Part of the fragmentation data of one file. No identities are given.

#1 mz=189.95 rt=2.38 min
Peak: 145.96, Intensity: 100
Peak: 189.95, Intensity: 7
